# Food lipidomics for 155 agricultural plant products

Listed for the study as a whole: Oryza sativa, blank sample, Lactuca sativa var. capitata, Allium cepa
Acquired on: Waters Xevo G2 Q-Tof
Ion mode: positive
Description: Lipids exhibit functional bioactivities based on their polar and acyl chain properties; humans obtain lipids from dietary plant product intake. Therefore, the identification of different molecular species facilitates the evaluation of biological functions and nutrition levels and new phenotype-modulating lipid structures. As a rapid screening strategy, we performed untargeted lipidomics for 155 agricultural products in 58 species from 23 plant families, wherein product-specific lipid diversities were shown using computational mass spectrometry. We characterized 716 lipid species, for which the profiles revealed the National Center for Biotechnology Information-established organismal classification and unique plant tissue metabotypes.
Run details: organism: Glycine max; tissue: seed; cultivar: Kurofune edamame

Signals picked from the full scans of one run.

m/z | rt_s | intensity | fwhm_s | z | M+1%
137.0968 | 103 | 6.4e2 | 9 | - | -
187.0898 | 103 | 6.2e2 | 7 | - | -
300.1826 | 104 | 6.3e2 | 9 | - | -
143.1033 | 104 | 6.1e2 | 4 | - | -
163.1335 | 104 | 5.5e2 | 6 | - | -
500.2726 | 104 | 1.8e3 | 3 | - | -
197.1182 | 104 | 9.4e2 | 6 | - | -
187.0980 | 104 | 9.1e2 | 8 | - | -
195.1387 | 104 | 8.8e2 | 6 | - | -
101.0596 | 105 | 7.3e2 | 7 | - | -
304.1739 | 105 | 6.1e2 | 8 | - | -
283.2639 | 105 | 5.5e2 | 12 | - | -
109.1026 | 106 | 6.4e2 | 4 | - | -
225.1511 | 107 | 8.6e2 | 3 | - | -
267.1507 | 107 | 1.0e3 | 2 | - | -
262.1661 | 107 | 8.6e2 | 9 | - | -
195.1337 | 107 | 7.6e2 | 8 | - | -
279.2308 | 107 | 1.8e3 | 6 | - | -
623.3858 | 107 | 1.2e3 | 3 | - | -
123.0824 | 107 | 9.6e2 | 3 | - | -
255.1230 | 107 | 7.3e2 | 14 | - | -
246.1680 | 107 | 6.5e2 | 4 | - | -
193.1412 | 107 | 6.5e2 | 3 | - | -
271.1521 | 107 | 5.6e2 | 2 | - | -
297.2393 | 107 | 2.2e3 | 3 | - | -
289.2365 | 107 | 2.2e3 | 4 | - | -
171.1350 | 107 | 1.2e3 | 4 | - | -
227.1977 | 107 | 1.2e3 | 7 | - | -
185.1188 | 107 | 1.0e3 | 8 | - | -
181.1220 | 107 | 7.6e2 | 2 | - | -
257.1366 | 108 | 6.3e2 | 9 | - | -
241.2160 | 108 | 6.3e2 | 3 | - | -
269.2458 | 108 | 1.8e3 | 17 | - | -
497.3433 | 108 | 1.6e3 | 4 | - | -
139.0480 | 108 | 1.0e3 | 2 | - | -
153.0914 | 108 | 8.9e2 | 15 | - | -
223.1347 | 108 | 5.5e2 | 2 | - | -
273.1710 | 108 | 5.5e2 | 3 | - | -
171.1478 | 108 | 1.3e3 | 8 | - | -
299.2536 | 108 | 8.8e2 | 2 | - | -
255.2310 | 108 | 7.0e2 | 2 | - | -
246.1730 | 108 | 6.7e2 | 2 | - | -
185.0817 | 109 | 6.2e2 | 6 | - | -
312.2997 | 109 | 5.6e2 | 4 | - | -
205.0836 | 109 | 1.5e3 | 3 | - | -
209.1158 | 109 | 1.2e3 | 6 | - | -
213.1105 | 109 | 1.2e3 | 10 | - | -
139.0510 | 109 | 1.2e3 | 16 | - | -
139.0768 | 109 | 8.9e2 | 6 | - | -
271.1561 | 109 | 7.5e2 | 2 | - | -
302.1965 | 109 | 6.0e2 | 3 | - | -
211.0990 | 109 | 5.9e2 | 6 | - | -
185.1145 | 109 | 1.1e3 | 8 | - | -
280.1599 | 109 | 1.0e3 | 3 | - | -
201.1160 | 109 | 9.8e2 | 2 | - | -
239.1243 | 109 | 8.7e2 | 5 | - | -
271.1882 | 109 | 8.2e2 | 2 | - | -
169.1228 | 109 | 7.1e2 | 8 | - | -
283.1550 | 109 | 6.5e2 | 10 | - | -
141.0943 | 109 | 5.8e2 | 1 | - | -
229.1456 | 109 | 1.4e3 | 3 | - | -
115.0750 | 109 | 8.7e2 | 7 | - | -
269.1392 | 109 | 8.5e2 | 3 | - | -
234.1367 | 109 | 6.1e2 | 3 | - | -
267.1571 | 110 | 8.6e2 | 8 | - | -
244.1539 | 110 | 8.2e2 | 8 | - | -
197.1532 | 110 | 6.9e2 | 6 | - | -
245.1398 | 110 | 6.8e2 | 2 | - | -
275.2510 | 110 | 1.1e3 | 2 | - | -
274.1644 | 110 | 9.7e2 | 2 | - | -
197.1205 | 110 | 8.8e2 | 3 | - | -
193.1227 | 110 | 8.1e2 | 1 | - | -
253.1797 | 110 | 7.7e2 | 1 | - | -
165.0896 | 110 | 5.9e2 | 1 | - | -
130.1574 | 110 | 5.6e2 | 5 | - | -
627.3369 | 110 | 2.2e3 | 5 | 1 | 25
199.1732 | 110 | 7.6e2 | 1 | - | -
583.4049 | 110 | 6.7e2 | 2 | - | -
129.1049 | 110 | 5.7e2 | 2 | - | -
255.1162 | 110 | 6.2e2 | 3 | - | -
239.1299 | 111 | 9.5e2 | 1 | - | -
171.1414 | 111 | 8.1e2 | 3 | - | -
521.3402 | 111 | 6.4e2 | 2 | - | -
211.0977 | 111 | 7.2e2 | 5 | - | -
223.1329 | 111 | 7.0e2 | 3 | - | -
255.2344 | 111 | 6.7e2 | 4 | - | -
277.1803 | 111 | 6.2e2 | 2 | - | -
232.1525 | 111 | 6.0e2 | 3 | - | -
193.1433 | 111 | 5.9e2 | 6 | - | -
628.3349 | 111 | 5.7e2 | 2 | - | -
149.9318 | 111 | 1.5e3 | 23 | - | -
487.2938 | 111 | 1.1e3 | 3 | - | -
269.1412 | 111 | 9.5e2 | 3 | - | -
195.1349 | 111 | 7.8e2 | 7 | - | -
269.1713 | 111 | 7.6e2 | 2 | - | -
287.1804 | 111 | 5.7e2 | 3 | - | -
321.2034 | 111 | 5.6e2 | 2 | - | -
188.9574 | 111 | 1.5e3 | 21 | - | -
201.1093 | 111 | 1.5e3 | 4 | - | -
141.0904 | 111 | 8.4e2 | 5 | - | -
237.1477 | 111 | 7.7e2 | 16 | - | -
293.1677 | 111 | 7.3e2 | 5 | - | -
274.1617 | 111 | 6.8e2 | 4 | - | -
187.0969 | 112 | 7.6e2 | 6 | - | -
532.3532 | 112 | 7.5e2 | 1 | - | -
134.1182 | 112 | 6.5e2 | 5 | - | -
197.1161 | 112 | 1.1e3 | 7 | - | -
115.0769 | 112 | 7.7e2 | 16 | - | -
391.2816 | 112 | 7.7e2 | 7 | - | -
101.0599 | 112 | 7.6e2 | 8 | - | -
119.0895 | 112 | 7.1e2 | 11 | - | -
672.4178 | 112 | 7.0e2 | 2 | - | -
267.1624 | 112 | 6.2e2 | 7 | - | -
518.3302 | 113 | 1.9e3 | 3 | - | -
167.1061 | 113 | 1.1e3 | 7 | - | -
281.2461 | 113 | 9.0e2 | 7 | - | -
255.1589 | 113 | 1.3e3 | 8 | 1 | 23
407.2608 | 113 | 1.2e3 | 4 | - | -
304.1791 | 113 | 7.5e2 | 3 | - | -
519.3235 | 113 | 6.5e2 | 2 | - | -
190.9590 | 114 | 1.2e3 | 20 | - | -
193.1192 | 114 | 7.1e2 | 6 | - | -
269.2486 | 114 | 1.3e3 | 13 | - | -
251.1851 | 114 | 1.2e3 | 6 | - | -
267.1412 | 114 | 9.0e2 | 4 | - | -
269.1369 | 114 | 8.6e2 | 5 | - | -
403.2384 | 114 | 6.0e2 | 5 | - | -
151.0996 | 114 | 5.5e2 | 7 | - | -
523.3602 | 116 | 1.8e3 | 3 | - | -
262.1626 | 116 | 8.8e2 | 4 | - | -
245.1390 | 116 | 8.7e2 | 5 | - | -
199.0977 | 116 | 6.8e2 | 7 | - | -
215.1699 | 116 | 6.4e2 | 5 | - | -
229.1437 | 116 | 1.3e3 | 13 | - | -
139.0469 | 116 | 8.9e2 | 9 | - | -
213.1483 | 116 | 6.8e2 | 10 | - | -
267.1238 | 116 | 5.9e2 | 7 | - | -
121.1222 | 117 | 1.3e3 | 4 | - | -
201.1139 | 117 | 1.3e3 | 5 | - | -
195.1049 | 117 | 8.9e2 | 5 | - | -
244.1581 | 117 | 6.5e2 | 7 | - | -
476.2734 | 118 | 1.6e3 | 3 | - | -
275.2590 | 118 | 9.5e2 | 2 | - | -
227.2024 | 118 | 9.5e2 | 12 | - | -
269.1773 | 118 | 7.0e2 | 6 | - | -
570.4673 | 118 | 7.0e2 | 3 | - | -
272.1499 | 118 | 5.5e2 | 14 | - | -
283.1527 | 118 | 8.4e2 | 3 | - | -
299.2522 | 118 | 6.5e2 | 9 | - | -
223.1411 | 118 | 6.5e2 | 2 | - | -
438.3821 | 118 | 6.2e2 | 10 | - | -
311.2941 | 118 | 2.2e3 | 21 | 1 | 29
228.1976 | 118 | 1.6e3 | 15 | - | -
223.0994 | 118 | 6.6e2 | 5 | - | -
215.1311 | 118 | 5.9e2 | 6 | - | -
273.1655 | 118 | 5.9e2 | 2 | - | -
567.3986 | 119 | 1.8e3 | 3 | 1 | 30
391.2876 | 119 | 1.1e3 | 6 | - | -
253.1776 | 119 | 1.0e3 | 1 | - | -
288.1816 | 119 | 9.4e2 | 18 | - | -
253.1440 | 119 | 9.0e2 | 13 | - | -
243.1251 | 119 | 8.8e2 | 12 | - | -
127.0748 | 119 | 7.7e2 | 7 | - | -
423.3609 | 119 | 6.4e2 | 3 | - | -
251.1355 | 119 | 5.8e2 | 3 | - | -
585.4096 | 119 | 1.1e3 | 4 | - | -
482.4020 | 119 | 6.7e2 | 11 | - | -
258.1656 | 119 | 6.7e2 | 4 | - | -
302.1966 | 119 | 6.0e2 | 4 | - | -
304.1774 | 119 | 5.8e2 | 4 | - | -
218.1416 | 119 | 5.8e2 | 11 | - | -
251.1857 | 119 | 9.8e2 | 4 | - | -
211.0978 | 119 | 7.5e2 | 20 | - | -
255.1674 | 119 | 6.8e2 | 4 | - | -
830.5391 | 119 | 6.6e2 | 2 | - | -
285.1718 | 119 | 5.7e2 | 1 | - | -
234.1337 | 119 | 5.4e2 | 4 | - | -
209.1190 | 120 | 8.3e2 | 13 | - | -
229.1076 | 120 | 7.0e2 | 3 | - | -
155.1049 | 120 | 1.1e3 | 5 | - | -
211.1023 | 120 | 8.3e2 | 6 | - | -
603.3379 | 120 | 7.2e2 | 4 | - | -
144.9845 | 121 | 1.6e3 | 21 | - | -
173.1170 | 121 | 6.1e2 | 3 | - | -
262.1633 | 121 | 6.0e2 | 4 | - | -
265.1466 | 121 | 5.9e2 | 5 | - | -
497.3448 | 121 | 5.5e2 | 4 | - | -
275.2579 | 122 | 1.4e3 | 5 | 1 | 29
520.3316 | 122 | 7.9e2 | 5 | - | -
155.1132 | 122 | 7.8e2 | 4 | - | -
185.1183 | 122 | 1.3e3 | 8 | - | -
375.2470 | 122 | 1.1e3 | 3 | - | -
370.2941 | 122 | 8.6e2 | 4 | - | -
253.1855 | 122 | 6.5e2 | 7 | - | -
354.2663 | 122 | 5.6e2 | 4 | - | -
598.3846 | 123 | 8.2e2 | 3 | - | -
169.1183 | 123 | 7.5e2 | 5 | - | -
603.3185 | 123 | 7.1e2 | 4 | - | -
251.1267 | 123 | 6.8e2 | 4 | - | -
156.0794 | 123 | 6.5e2 | 5 | - | -
239.1644 | 123 | 6.5e2 | 8 | - | -
155.0747 | 123 | 5.9e2 | 4 | - | -
157.0845 | 124 | 8.7e2 | 4 | - | -
269.1714 | 124 | 5.8e2 | 4 | - | -
504.3222 | 124 | 5.6e2 | 4 | - | -
311.2900 | 124 | 1.1e3 | 3 | - | -
283.1530 | 124 | 7.5e2 | 6 | - | -
243.1298 | 124 | 6.8e2 | 4 | - | -
185.0834 | 124 | 5.8e2 | 2 | - | -
675.4382 | 124 | 1.2e3 | 5 | - | -
281.2476 | 124 | 8.9e2 | 3 | - | -
255.1196 | 124 | 6.2e2 | 2 | - | -
187.0997 | 124 | 5.8e2 | 5 | - | -
167.1096 | 125 | 1.2e3 | 13 | - | -
201.1124 | 125 | 1.2e3 | 8 | - | -
229.1417 | 125 | 9.0e2 | 2 | - | -
169.0896 | 125 | 2.0e3 | 5 | - | -
241.1421 | 125 | 1.5e3 | 2 | 1 | 22
139.0479 | 125 | 1.0e3 | 1 | - | -
163.1359 | 125 | 9.4e2 | 3 | - | -
251.1855 | 125 | 7.5e2 | 2 | - | -
502.2901 | 125 | 6.3e2 | 3 | - | -
171.1500 | 125 | 1.3e3 | 13 | - | -
253.1390 | 125 | 9.0e2 | 4 | - | -
245.1380 | 125 | 7.1e2 | 7 | - | -
215.1266 | 125 | 6.8e2 | 8 | - | -
211.0924 | 125 | 6.5e2 | 2 | - | -
235.1750 | 125 | 5.8e2 | 2 | - | -
209.1209 | 125 | 1.3e3 | 6 | - | -
239.1291 | 125 | 9.4e2 | 6 | - | -
274.1643 | 125 | 9.2e2 | 4 | - | -
523.3573 | 126 | 1.2e3 | 1 | - | -
285.1710 | 126 | 9.2e2 | 2 | - | -
127.0769 | 126 | 8.4e2 | 6 | - | -
195.1050 | 126 | 7.4e2 | 5 | - | -
227.2030 | 126 | 7.3e2 | 14 | - | -
281.1729 | 126 | 6.1e2 | 1 | - | -
267.1245 | 126 | 6.1e2 | 2 | - | -
215.1330 | 126 | 5.7e2 | 4 | - | -
830.5618 | 126 | 9.1e2 | 5 | - | -
246.1693 | 126 | 8.4e2 | 15 | - | -
283.2626 | 126 | 8.1e2 | 3 | - | -
255.1987 | 126 | 6.1e2 | 5 | - | -
228.1993 | 127 | 1.5e3 | 7 | - | -
269.2461 | 127 | 1.2e3 | 1 | - | -
251.1792 | 127 | 8.8e2 | 6 | - | -
190.9580 | 127 | 1.4e3 | 2 | - | -
244.1592 | 127 | 1.0e3 | 3 | - | -
253.1484 | 127 | 8.6e2 | 5 | - | -
213.1498 | 127 | 8.1e2 | 5 | - | -
197.1558 | 127 | 7.5e2 | 12 | - | -
237.1520 | 127 | 5.9e2 | 3 | - | -
255.1302 | 127 | 5.5e2 | 2 | - | -
155.0713 | 127 | 5.5e2 | 5 | - | -
119.0919 | 127 | 7.4e2 | 7 | - | -
281.2529 | 127 | 7.4e2 | 3 | - | -
193.1230 | 127 | 6.6e2 | 6 | - | -
830.5491 | 127 | 1.2e3 | 5 | 1 | 72
274.1690 | 127 | 8.3e2 | 6 | - | -
111.0837 | 128 | 8.4e2 | 2 | - | -
255.1662 | 128 | 7.4e2 | 5 | - | -
229.1078 | 128 | 5.7e2 | 8 | - | -
125.0977 | 128 | 5.5e2 | 2 | - | -
260.1488 | 128 | 1.3e3 | 8 | - | -
522.3612 | 128 | 1.0e3 | 2 | - | -
146.9855 | 128 | 7.0e2 | 3 | - | -
312.3633 | 128 | 6.8e2 | 2 | - | -
253.2153 | 128 | 6.6e2 | 2 | - | -
288.1849 | 128 | 6.4e2 | 4 | - | -
255.1602 | 128 | 1.3e3 | 11 | - | -
205.0877 | 128 | 1.3e3 | 11 | 1 | 22
169.1255 | 128 | 8.7e2 | 5 | - | -
237.1469 | 128 | 6.9e2 | 10 | - | -
255.1201 | 128 | 5.7e2 | 3 | - | -
405.2639 | 128 | 5.6e2 | 5 | - | -
253.1838 | 128 | 5.5e2 | 3 | - | -
199.1740 | 128 | 5.4e2 | 7 | - | -
225.1163 | 128 | 9.3e2 | 5 | - | -
289.2839 | 128 | 9.0e2 | 1 | - | -
155.1096 | 129 | 1.2e3 | 8 | - | -
272.1499 | 129 | 7.2e2 | 3 | - | -
311.2932 | 129 | 1.0e3 | 12 | - | -
225.1493 | 129 | 6.7e2 | 13 | - | -
237.2222 | 130 | 6.4e2 | 3 | - | -
624.3696 | 130 | 6.4e2 | 4 | - | -
234.1319 | 130 | 6.1e2 | 4 | - | -
604.3358 | 131 | 2.1e3 | 3 | - | -
1061.6785 | 131 | 1.8e3 | 3 | - | -
170.1295 | 131 | 1.8e3 | 26 | - | -
269.2495 | 131 | 8.7e2 | 8 | - | -
223.1399 | 131 | 7.7e2 | 5 | - | -
496.3112 | 132 | 8.3e2 | 3 | - | -
179.0714 | 132 | 7.6e2 | 5 | - | -
283.2645 | 133 | 9.3e2 | 9 | - | -
228.1956 | 134 | 1.3e3 | 4 | - | -
193.1445 | 134 | 1.1e3 | 3 | - | -
328.2727 | 134 | 9.0e2 | 5 | - | -
199.0983 | 134 | 7.6e2 | 15 | - | -
283.1596 | 134 | 6.0e2 | 8 | - | -
293.1746 | 135 | 8.7e2 | 5 | - | -
244.1548 | 135 | 7.6e2 | 9 | - | -
199.1698 | 135 | 6.9e2 | 7 | - | -
195.1002 | 135 | 6.5e2 | 4 | - | -
213.1483 | 135 | 7.8e2 | 6 | - | -
812.5345 | 136 | 7.6e2 | 4 | - | -
280.1648 | 136 | 7.0e2 | 3 | - | -
179.0675 | 136 | 6.0e2 | 3 | - | -
197.1521 | 136 | 5.4e2 | 2 | - | -
183.1030 | 136 | 1.8e3 | 22 | - | -
251.1867 | 136 | 9.8e2 | 7 | - | -
271.1514 | 136 | 6.4e2 | 6 | - | -
274.1623 | 136 | 8.9e2 | 9 | - | -
197.1197 | 136 | 7.9e2 | 6 | - | -
504.3224 | 136 | 6.4e2 | 3 | - | -
285.1731 | 136 | 6.4e2 | 3 | - | -
245.1455 | 136 | 6.3e2 | 5 | - | -
299.2551 | 136 | 5.9e2 | 6 | - | -
215.1678 | 136 | 5.5e2 | 3 | - | -
833.5708 | 137 | 2.1e3 | 6 | 1 | 34
814.5443 | 137 | 1.9e3 | 2 | - | -
155.1084 | 137 | 1.1e3 | 21 | - | -
269.1340 | 137 | 7.2e2 | 5 | - | -
146.9803 | 137 | 9.7e2 | 3 | - | -
111.0811 | 137 | 7.0e2 | 3 | - | -
304.1768 | 137 | 6.9e2 | 6 | - | -
117.0899 | 137 | 5.8e2 | 2 | - | -
127.1112 | 137 | 5.5e2 | 3 | - | -
524.3721 | 138 | 1.5e3 | 3 | - | -
269.1415 | 138 | 7.4e2 | 2 | - | -
328.2694 | 138 | 6.8e2 | 2 | - | -
297.2441 | 138 | 6.1e2 | 3 | - | -
256.2611 | 138 | 5.9e2 | 10 | - | -
391.2844 | 138 | 1.1e3 | 12 | - | -
197.1172 | 138 | 8.7e2 | 7 | - | -
195.1037 | 138 | 7.8e2 | 2 | - | -
650.4384 | 138 | 1.4e3 | 4 | 1 | 31
353.3446 | 138 | 1.3e3 | 5 | - | -
512.3233 | 138 | 6.2e2 | 1 | - | -
229.1448 | 139 | 1.1e3 | 15 | - | -
139.0770 | 139 | 9.6e2 | 14 | - | -
167.1070 | 139 | 8.8e2 | 2 | - | -
267.1558 | 139 | 7.3e2 | 4 | - | -
229.1971 | 139 | 6.5e2 | 2 | - | -
121.1013 | 139 | 6.4e2 | 4 | - | -
405.2649 | 139 | 5.8e2 | 2 | - | -
185.1168 | 139 | 1.2e3 | 4 | - | -
269.2431 | 139 | 1.2e3 | 1 | - | -
183.1392 | 139 | 6.5e2 | 2 | - | -
187.0973 | 139 | 5.7e2 | 3 | - | -
830.5693 | 139 | 1.1e3 | 2 | - | -
205.0911 | 139 | 1.0e3 | 2 | - | -
171.1037 | 139 | 9.0e2 | 4 | - | -
262.1599 | 139 | 6.5e2 | 2 | - | -
199.1014 | 139 | 5.7e2 | 6 | - | -
225.1109 | 140 | 9.3e2 | 9 | 1 | 23
205.0812 | 140 | 9.2e2 | 2 | - | -
256.2623 | 140 | 6.5e2 | 3 | - | -
260.1525 | 140 | 1.1e3 | 2 | - | -
241.1446 | 140 | 7.5e2 | 20 | - | -
179.1097 | 140 | 6.8e2 | 7 | - | -
285.1702 | 140 | 6.0e2 | 5 | - | -
300.2889 | 140 | 2.1e3 | 2 | - | -
373.3267 | 140 | 8.5e2 | 2 | - | -
289.2746 | 140 | 6.4e2 | 4 | - | -
271.1545 | 140 | 6.0e2 | 4 | - | -
203.0946 | 140 | 5.9e2 | 1 | - | -
263.2384 | 140 | 2.2e3 | 3 | - | -
393.2394 | 140 | 2.1e3 | 3 | - | -
157.0871 | 140 | 1.3e3 | 14 | - | -
356.2800 | 140 | 9.0e2 | 3 | - | -
253.1450 | 140 | 8.6e2 | 3 | - | -
155.1124 | 140 | 6.8e2 | 3 | - | -
353.3383 | 141 | 8.7e2 | 3 | - | -
169.1228 | 141 | 7.0e2 | 3 | - | -
245.2241 | 141 | 5.8e2 | 3 | - | -
262.1714 | 141 | 5.7e2 | 5 | - | -
281.2477 | 141 | 2.0e3 | 3 | - | -
255.1600 | 141 | 9.3e2 | 2 | - | -
715.4605 | 141 | 9.2e2 | 1 | - | -
193.1457 | 141 | 9.0e2 | 4 | - | -
146.9830 | 141 | 5.6e2 | 5 | - | -
147.9326 | 141 | 2.2e3 | 69 | - | -
209.1191 | 141 | 1.1e3 | 3 | - | -
373.3134 | 142 | 1.6e3 | 2 | - | -
269.2501 | 142 | 1.4e3 | 2 | - | -
815.5551 | 142 | 9.9e2 | 6 | - | -
283.1511 | 142 | 5.9e2 | 4 | - | -
246.1766 | 142 | 5.5e2 | 3 | - | -
245.1399 | 142 | 8.3e2 | 4 | - | -
257.1424 | 142 | 7.6e2 | 6 | - | -
315.2450 | 142 | 6.2e2 | 4 | - | -
111.0840 | 142 | 5.9e2 | 8 | - | -
215.1301 | 142 | 5.8e2 | 6 | - | -
188.9596 | 142 | 1.5e3 | 27 | - | -
151.0987 | 142 | 7.1e2 | 4 | - | -
676.4703 | 142 | 6.0e2 | 4 | - | -
201.1126 | 142 | 1.2e3 | 5 | - | -
288.1795 | 142 | 9.9e2 | 10 | - | -
213.1495 | 142 | 8.1e2 | 8 | - | -
185.0823 | 142 | 7.0e2 | 14 | - | -
